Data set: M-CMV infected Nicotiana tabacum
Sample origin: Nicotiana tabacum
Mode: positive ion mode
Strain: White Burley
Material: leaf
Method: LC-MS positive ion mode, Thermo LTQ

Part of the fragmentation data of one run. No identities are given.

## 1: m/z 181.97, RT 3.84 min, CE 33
strong (>30%): 134.03 133.11 135.04
medium (5-30%): 164.08 149.99 162.99
weak (<5%): 136.09 162.02 148.92

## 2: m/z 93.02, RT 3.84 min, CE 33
strong (>30%): 92.88 60.90
weak (<5%): 74.95 76.06 76.69

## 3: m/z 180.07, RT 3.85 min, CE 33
strong (>30%): 163.00 133.10 134.05
medium (5-30%): 132.07 162.15
weak (<5%): 135.02 161.02 151.06

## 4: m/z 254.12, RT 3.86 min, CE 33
strong (>30%): 237.04
weak (<5%): 149.05 235.24

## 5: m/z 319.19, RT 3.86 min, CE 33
strong (>30%): 301.15 302.13

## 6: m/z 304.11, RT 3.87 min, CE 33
strong (>30%): 287.06 286.46
medium (5-30%): 199.25 285.23 198.65
weak (<5%): 166.24 257.14 111.06

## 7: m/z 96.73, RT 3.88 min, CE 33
strong (>30%): 95.95 96.87

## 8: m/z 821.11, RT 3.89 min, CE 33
strong (>30%): 659.31 627.36
medium (5-30%): 789.49 303.32
weak (<5%): 583.39 803.53 698.32 641.32 285.29

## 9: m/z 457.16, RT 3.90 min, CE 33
strong (>30%): 439.23 191.13 421.07
medium (5-30%): 209.10 438.47 133.04 403.14
weak (<5%): 377.09 335.31 395.33

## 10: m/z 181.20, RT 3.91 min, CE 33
strong (>30%): 133.94 133.00
medium (5-30%): 135.03 163.09 162.16 132.03
weak (<5%): 149.01 164.14 161.05

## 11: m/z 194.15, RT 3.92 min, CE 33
strong (>30%): 165.92
medium (5-30%): 167.10
weak (<5%): 164.92

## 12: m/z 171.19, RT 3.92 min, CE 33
strong (>30%): 88.92
medium (5-30%): 152.92 71.86
weak (<5%): 112.00 151.94 110.95 139.04 125.07 142.16

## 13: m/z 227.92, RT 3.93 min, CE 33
strong (>30%): 211.00
medium (5-30%): 209.14 210.36
weak (<5%): 199.14 194.93 159.02 191.14

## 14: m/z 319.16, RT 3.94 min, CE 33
strong (>30%): 301.19 302.15

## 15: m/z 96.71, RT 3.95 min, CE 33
strong (>30%): 95.78 96.85

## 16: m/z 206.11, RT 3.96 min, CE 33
strong (>30%): 188.87
medium (5-30%): 187.11
weak (<5%): 169.99 171.17

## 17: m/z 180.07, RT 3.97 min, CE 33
strong (>30%): 132.94 163.06 134.01
medium (5-30%): 131.97 135.06 162.04 160.97 94.86 150.98
weak (<5%): 147.90 180.10 147.03 152.02

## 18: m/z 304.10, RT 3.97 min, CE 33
strong (>30%): 287.03 286.33 285.29 134.94
medium (5-30%): 135.91 199.06 134.02 257.18
weak (<5%): 219.11 272.19 273.23 163.15 132.93 271.18 258.12 111.05 167.13 267.20

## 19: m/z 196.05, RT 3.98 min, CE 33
strong (>30%): 150.04 163.96
medium (5-30%): 163.17
weak (<5%): 149.03 177.14 181.86

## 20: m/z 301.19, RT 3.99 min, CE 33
strong (>30%): 133.01 134.03
medium (5-30%): 271.18 270.27

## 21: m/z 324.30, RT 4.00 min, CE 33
strong (>30%): 294.27 190.08
medium (5-30%): 295.26 191.03 293.29
weak (<5%): 172.06 189.42

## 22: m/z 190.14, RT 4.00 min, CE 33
strong (>30%): 172.93
weak (<5%): 155.05

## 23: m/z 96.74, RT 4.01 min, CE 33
strong (>30%): 97.02
weak (<5%): 67.92

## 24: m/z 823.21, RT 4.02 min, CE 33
strong (>30%): 659.32 698.39 538.27 790.69 627.35 536.35 660.44 805.52 699.51 804.66 789.46 791.58 700.42
medium (5-30%): 628.26 803.48 537.46 773.52 772.55 643.48 666.33 667.37 771.82 661.51 506.36 806.58 629.44 668.37 641.58

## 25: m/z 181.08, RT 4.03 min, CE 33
strong (>30%): 134.03 133.11 163.05
medium (5-30%): 135.02 132.03 162.09 149.05
weak (<5%): 164.09 161.00

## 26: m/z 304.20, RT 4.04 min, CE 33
strong (>30%): 286.74
medium (5-30%): 199.02 285.12

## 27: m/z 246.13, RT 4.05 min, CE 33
strong (>30%): 211.20 228.83
weak (<5%): 227.42

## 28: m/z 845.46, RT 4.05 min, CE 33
strong (>30%): 813.51
medium (5-30%): 690.48 722.39 814.52 812.88 691.47 650.35 811.56 827.52 723.47
weak (<5%): 826.53 542.38 651.44

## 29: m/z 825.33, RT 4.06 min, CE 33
strong (>30%): 538.28 805.38 791.45 806.36 539.29 700.39
medium (5-30%): 792.46 643.43 773.47 774.61 701.45 661.37 644.49 506.42 668.28 611.37 669.30
weak (<5%): 507.37 807.36 660.59 699.64 629.40 662.35 612.46 793.57 540.38

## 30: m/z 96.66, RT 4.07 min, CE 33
strong (>30%): 97.05
weak (<5%): 54.99
